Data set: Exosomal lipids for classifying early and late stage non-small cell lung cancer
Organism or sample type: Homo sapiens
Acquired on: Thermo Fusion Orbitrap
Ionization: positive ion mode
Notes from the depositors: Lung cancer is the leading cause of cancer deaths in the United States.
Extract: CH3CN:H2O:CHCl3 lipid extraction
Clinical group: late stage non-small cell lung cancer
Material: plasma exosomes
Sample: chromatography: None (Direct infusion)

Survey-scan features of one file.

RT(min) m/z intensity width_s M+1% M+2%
6.75 682.671 1.0e5 75 - -
6.75 272.186 1.0e5 75 - -
6.75 668.655 9.7e4 81 - -
6.75 386.238 9.6e4 86 - -
6.75 340.357 9.0e4 189 - -
6.75 203.107 8.9e4 75 - -
6.75 369.384 8.6e4 183 - -
6.75 896.719 8.2e4 178 - -
6.75 897.731 8.1e4 178 - -
6.75 317.209 8.1e4 38 - -
6.75 1057.916 7.9e4 70 - -
6.75 222.091 7.9e4 183 - -
6.75 611.501 7.8e4 65 - -
6.75 414.321 7.7e4 75 - -
6.75 783.573 7.6e4 189 - -
6.75 520.421 7.6e4 108 - -
6.75 564.447 7.6e4 118 - -
6.75 289.177 7.6e4 27 - -
6.75 608.473 7.4e4 108 - -
6.75 209.081 7.0e4 22 - -
6.75 214.253 6.9e4 135 - -
6.75 200.237 6.8e4 113 - -
6.84 193.122 4.0e6 32 13 20
6.84 219.174 3.8e6 54 16 -
6.84 221.154 2.4e6 32 13 -
6.84 368.425 2.3e6 27 28 3
6.84 529.462 2.0e6 38 5 7
6.84 235.169 1.7e6 189 15 -
6.84 344.228 1.1e6 65 14 -
6.84 209.117 1.0e6 32 11 -
6.84 530.465 7.7e5 38 17 -
6.84 578.514 7.2e5 38 32 -
6.84 300.202 6.4e5 38 11 -
6.84 271.154 5.6e5 27 12 -
6.84 249.185 5.5e5 32 18 -
6.84 179.107 5.4e5 32 - -
6.84 239.149 5.1e5 183 12 55
6.84 299.185 4.8e5 32 - -
6.84 239.128 4.7e5 32 - -
6.84 255.159 4.4e5 32 - -
6.84 225.112 4.4e5 27 - -
6.84 327.201 4.3e5 70 15 22
6.84 582.465 4.0e5 32 57 28
6.84 473.399 3.8e5 59 28 -
6.84 340.394 3.5e5 27 20 -
6.84 269.138 3.4e5 27 - -
6.84 161.096 3.3e5 22 - -
6.84 331.224 3.3e5 54 20 -
6.84 256.175 3.2e5 183 - -
6.84 277.216 3.1e5 32 - -
6.84 223.133 3.1e5 32 - -
6.84 237.149 3.0e5 27 - -
6.84 269.175 2.8e5 32 - -
6.84 564.499 2.7e5 32 39 -
6.84 267.159 2.5e5 32 - -
6.84 303.193 2.5e5 54 - -
6.84 283.190 2.5e5 27 - -
6.84 191.107 2.4e5 48 - -
6.84 283.175 2.3e5 70 - -
6.84 257.138 2.1e5 27 - -
6.84 253.143 2.1e5 27 - -
6.84 599.444 2.1e5 32 43 -
6.84 207.174 2.1e5 48 - -
6.84 251.164 2.0e5 32 - -
6.84 217.159 1.9e5 54 - -
6.84 336.326 1.9e5 70 - -
6.84 297.170 1.8e5 27 - -
6.84 285.170 1.8e5 27 - -
6.84 400.379 1.8e5 32 - -
6.84 606.546 1.8e5 59 37 -
6.84 279.232 1.7e5 54 - -
6.84 227.128 1.7e5 32 - -
6.84 225.149 1.7e5 54 - -
6.84 295.190 1.6e5 32 - -
6.84 253.180 1.6e5 54 - -
6.84 267.195 1.6e5 27 - -
6.84 300.290 1.6e5 54 - -
6.84 255.123 1.6e5 32 - -
6.84 265.180 1.5e5 54 - -
6.84 593.489 1.5e5 27 - -
6.84 327.217 1.5e5 32 - -
6.84 173.450 1.4e5 48 - -
6.84 355.368 1.4e5 189 - -
6.84 328.248 1.4e5 27 - -
6.84 291.195 1.4e5 54 - -
6.84 585.428 1.4e5 32 - -
6.84 325.201 1.3e5 27 - -
6.84 313.201 1.3e5 27 - -
6.84 294.206 1.3e5 189 - -
6.84 349.178 1.3e5 32 - -
6.84 258.170 1.3e5 59 - -
6.84 281.211 1.2e5 27 - -
6.84 333.204 1.2e5 48 - -
6.84 241.107 1.2e5 27 - -
6.84 281.175 1.2e5 48 - -
6.84 372.347 1.2e5 54 - -
6.84 404.329 1.2e5 38 - -
6.84 211.096 1.2e5 27 - -
6.84 211.133 1.1e5 27 - -
6.84 603.394 1.1e5 32 - -
